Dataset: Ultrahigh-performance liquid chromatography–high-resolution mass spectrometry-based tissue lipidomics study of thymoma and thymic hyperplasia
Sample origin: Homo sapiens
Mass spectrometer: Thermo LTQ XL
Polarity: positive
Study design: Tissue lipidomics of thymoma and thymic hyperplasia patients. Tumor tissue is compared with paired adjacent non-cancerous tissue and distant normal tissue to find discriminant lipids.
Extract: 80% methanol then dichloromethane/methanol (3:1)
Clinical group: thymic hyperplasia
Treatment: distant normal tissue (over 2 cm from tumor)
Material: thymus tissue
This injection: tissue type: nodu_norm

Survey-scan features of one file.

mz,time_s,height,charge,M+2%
906.774,897,1.9e4,-,-
577.502,897,7.0e3,-,-
907.795,897,4.7e3,-,-
568.565,897,4.6e3,-,-
151.097,897,4.2e3,-,-
224.957,897,3.5e3,-,-
812.696,898,2.7e4,-,-
964.898,898,2.4e4,1,18
906.257,898,1.5e4,-,-
780.670,898,9.8e3,1,-
938.779,898,8.1e3,1,-
428.391,898,5.2e3,-,-
960.822,898,4.8e3,1,-
686.622,898,4.5e3,-,-
305.303,898,4.4e3,-,-
384.382,898,3.7e3,-,-
577.490,898,3.6e3,-,-
182.165,898,3.6e3,-,-
139.050,898,3.3e3,-,-
724.606,898,3.1e3,-,-
907.258,899,1.8e4,1,47
429.396,899,1.5e4,-,-
760.643,899,1.5e4,1,-
932.790,899,1.3e4,1,-
802.631,899,8.7e3,1,-
800.563,899,5.4e3,-,-
773.273,899,5.1e3,-,-
460.268,899,4.8e3,-,-
765.642,899,4.2e3,-,-
795.689,899,4.2e3,-,-
807.689,899,4.2e3,-,-
880.758,899,4.2e3,-,-
152.070,899,3.8e3,-,-
294.983,899,3.8e3,-,-
118.122,899,3.3e3,-,-
197.027,899,3.3e3,-,-
198.193,899,3.2e3,-,-
620.633,900,1.7e4,1,-
778.653,900,9.1e3,1,-
907.777,900,8.9e3,1,-
